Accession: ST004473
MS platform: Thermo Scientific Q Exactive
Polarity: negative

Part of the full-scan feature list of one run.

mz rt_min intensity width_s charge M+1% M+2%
367.153 2.73 9.3e5 3 - - -
325.143 2.73 9.2e5 2 - - -
265.085 2.73 9.0e5 3 - - -
333.112 2.73 8.9e5 3 - - -
465.190 2.73 8.8e5 3 - - -
335.091 2.73 8.8e5 3 - - -
367.117 2.73 8.6e5 4 - - -
319.096 2.73 8.3e5 3 - - -
381.169 2.73 8.1e5 2 - - -
437.195 2.73 7.6e5 3 - - -
281.097 2.73 7.6e5 2 - - -
281.080 2.73 7.0e5 3 - - -
353.174 2.73 7.0e5 2 - - -
453.227 2.73 7.0e5 2 - - -
309.075 2.73 6.9e5 3 - - -
237.090 2.73 6.8e5 3 - - -
323.108 2.73 6.3e5 2 - - -
335.163 2.73 6.1e5 2 - - -
321.075 2.73 6.1e5 3 - - -
239.051 2.73 5.9e5 2 - - -
283.096 2.73 5.9e5 3 - - -
463.210 2.73 5.6e5 2 - - -
273.171 2.73 5.5e5 7 - - -
453.190 2.73 5.2e5 3 - - -
493.222 2.73 5.1e5 2 - - -
397.200 2.73 5.0e5 2 - - -
355.250 2.73 4.9e5 3 - - -
477.189 2.73 4.8e5 2 - - -
377.102 2.73 4.5e5 3 - - -
495.237 2.73 4.4e5 2 - - -
369.229 2.73 4.4e5 4 - - -
193.027 2.73 4.3e5 2 - - -
237.054 2.73 1.6e6 3 - - -
619.290 2.73 1.5e6 5 1 38 -
323.091 2.73 1.5e6 5 - - -
339.158 2.73 7.9e5 2 - - -
279.064 2.73 7.5e5 4 - - -
481.221 2.73 6.5e5 3 - - -
469.222 2.73 5.0e5 3 - - -
311.108 2.73 4.7e5 2 - - -
265.049 2.73 4.1e5 3 - - -
257.176 2.74 1.1e6 5 - - -
425.177 2.74 5.2e5 3 - - -
476.279 2.74 4.4e5 4 - - -
413.195 2.74 3.6e5 1 - - -
159.066 2.74 1.2e6 6 - - -
325.088 2.74 4.4e5 4 - - -
620.337 2.74 3.5e5 2 - - -
933.534 2.74 3.0e5 2 - - -
478.295 2.74 3.0e5 3 - - -
195.043 2.74 2.9e5 4 - - -
427.171 2.75 1.1e6 4 - - -
840.533 2.75 1.0e6 44 1 48 38
524.300 2.75 7.2e5 7 - - -
571.290 2.75 3.8e5 3 - - -
302.982 2.76 3.4e5 33 - - -
557.303 2.76 3.2e5 4 - - -
127.017 2.76 2.9e5 32 - - -
604.318 2.76 2.2e5 3 - - -
864.527 2.76 2.0e5 5 - - -
246.983 2.77 1.0e6 42 - - -
556.318 2.77 9.5e5 6 - - -
409.987 2.77 8.4e5 39 - - -
435.490 2.77 3.8e5 26 - - -
437.487 2.77 3.6e5 29 - - -
508.341 2.77 2.7e5 5 - - -
162.843 2.77 7.6e5 9 - - -
384.484 2.77 3.8e5 32 - - -
597.495 2.77 2.5e5 27 - - -
108.920 2.78 9.5e5 41 - - -
106.923 2.78 8.7e5 41 - - -
252.974 2.78 3.7e5 39 - - -
291.210 2.78 3.6e5 26 - - -
195.030 2.78 3.0e5 6 - - -
276.480 2.78 2.7e5 20 - - -
544.318 2.78 2.0e5 4 - - -
405.993 2.78 1.9e5 22 - - -
304.978 2.78 1.8e5 3 - - -
355.985 2.78 1.2e6 39 - - -
250.977 2.78 1.1e6 42 - - -
407.990 2.78 7.4e5 40 - - -
319.241 2.78 7.3e5 24 1 24 35
358.981 2.78 6.7e5 39 - - -
135.895 2.78 5.5e5 9 - - -
127.944 2.78 5.4e5 41 - - -
434.491 2.78 2.7e5 23 - - -
499.657 2.78 2.2e5 39 - - -
116.929 2.78 2.0e5 8 - - -
840.004 2.78 2.0e5 28 - - -
785.003 2.78 1.8e5 6 - - -
299.986 2.79 8.8e5 42 - - -
460.993 2.79 8.7e5 41 - - -
91.967 2.79 5.6e5 41 - - -
382.487 2.79 5.2e5 39 - - -
353.988 2.79 5.1e5 29 - - -
408.988 2.79 4.7e5 28 - - -
381.488 2.79 4.2e5 29 - - -
110.917 2.79 3.2e5 40 - - -
166.835 2.79 3.0e5 7 - - -
146.967 2.79 2.9e5 40 - - -
300.985 2.79 2.3e5 26 - - -
277.479 2.79 2.0e5 21 - - -
694.667 2.79 1.9e5 28 - - -
307.974 2.79 1.8e5 35 - - -
356.984 2.80 1.4e6 41 - - -
354.987 2.80 1.3e6 40 - - -
164.840 2.80 7.2e5 8 - - -
515.993 2.80 4.3e5 36 1 50 -
99.926 2.80 2.8e5 5 - - -
837.341 2.80 2.1e5 3 - - -
303.980 2.80 1.5e6 41 - - -
462.990 2.80 1.2e6 43 1 45 -
74.940 2.80 9.7e5 42 - - -
331.480 2.80 7.6e5 40 - - -
436.488 2.80 3.9e5 39 - - -
595.498 2.80 2.6e5 25 - - -
492.487 2.80 1.9e5 36 - - -
542.494 2.80 1.9e5 20 - - -
275.482 2.81 2.6e5 21 - - -
464.987 2.82 8.3e5 42 - - -
410.985 2.82 3.8e5 30 - - -
305.977 2.82 5.8e5 42 - - -
106.041 2.82 2.3e5 3 - - -
75.009 2.83 9.7e5 59 - - -
123.049 2.83 3.6e5 47 - - -
488.493 2.83 3.3e5 30 - - -
352.989 2.83 3.0e5 39 - - -
108.030 2.83 2.2e5 40 - - -
838.007 2.84 3.7e5 23 - - -
623.997 2.84 2.9e5 22 - - -
466.984 2.85 3.3e5 41 - - -
596.496 2.85 2.5e5 23 - - -
622.000 2.85 2.1e5 28 - - -
94.981 2.85 2.1e5 15 - - -
208.935 2.85 4.4e5 12 - - -
490.490 2.85 3.8e5 30 - - -
175.025 2.85 3.5e5 12 - - -
514.994 2.85 2.3e5 29 - - -
837.008 2.85 2.2e5 37 - - -
123.902 2.85 2.2e5 53 - - -
458.996 2.86 2.4e5 27 - - -
513.996 2.86 2.2e5 19 - - -
517.990 2.86 3.7e5 30 - - -
438.485 2.86 2.4e5 36 - - -
598.493 2.86 2.1e5 26 - - -
255.986 2.87 1.8e5 6 - - -
519.987 2.91 1.9e5 35 - - -
326.488 2.91 1.8e5 37 - - -
189.041 2.92 7.9e5 36 - - -
491.488 2.92 3.7e5 30 - - -
543.492 2.92 2.0e5 40 - - -
489.491 2.93 4.2e5 39 - - -
427.654 2.93 1.9e5 5 - - -
134.047 2.94 1.9e5 59 - - -
327.486 2.94 6.5e5 41 - - -
498.991 2.94 3.0e5 17 - - -
836.010 2.94 2.6e5 28 - - -
304.979 2.94 1.8e5 19 - - -
461.991 2.95 4.4e5 29 - - -
622.998 2.95 2.4e5 26 - - -
624.995 2.95 2.1e5 24 - - -
544.491 2.95 2.0e5 26 - - -
199.970 2.95 7.3e5 42 - - -
357.982 2.96 6.9e5 40 - - -
497.659 2.96 2.2e5 27 - - -
329.483 2.96 1.4e6 41 - - -
330.482 2.96 1.1e6 41 - - -
695.333 2.96 2.5e5 25 - - -
385.482 2.96 2.3e5 27 - - -
159.030 2.97 2.9e5 50 - - -
411.984 2.97 4.6e5 41 - - -
487.494 2.97 2.4e5 26 - - -
625.994 2.97 1.9e5 10 - - -
145.014 2.98 2.6e5 45 - - -
328.485 2.99 1.2e6 40 - - -
332.479 3.00 3.1e5 38 - - -
216.981 3.01 2.2e5 22 - - -
785.004 3.01 2.1e5 7 - - -
274.483 3.01 2.0e5 24 - - -
383.485 3.02 4.9e5 30 - - -
839.005 3.02 1.9e5 16 - - -
231.124 3.02 2.5e5 29 - - -
218.104 3.03 1.3e6 31 - - -
301.093 3.03 2.4e5 36 - - -
297.099 3.03 2.2e5 26 - - -
500.322 3.03 2.2e5 12 - - -
254.081 3.04 2.8e5 29 - - -
199.134 3.04 2.0e5 29 - - -
246.107 3.05 2.8e5 27 - - -
103.040 3.06 4.5e5 56 - - -
201.041 3.09 2.1e5 29 - - -
289.093 3.10 2.2e5 31 - - -
215.129 3.11 3.9e5 24 - - -
464.302 3.11 3.7e5 24 1 31 -
155.108 3.11 2.5e5 34 - - -
245.067 3.12 3.1e5 31 - - -
167.035 3.12 2.8e5 29 - - -
123.045 3.13 2.5e5 32 - - -
131.035 3.13 2.4e5 51 - - -
83.050 3.13 1.9e5 49 - - -
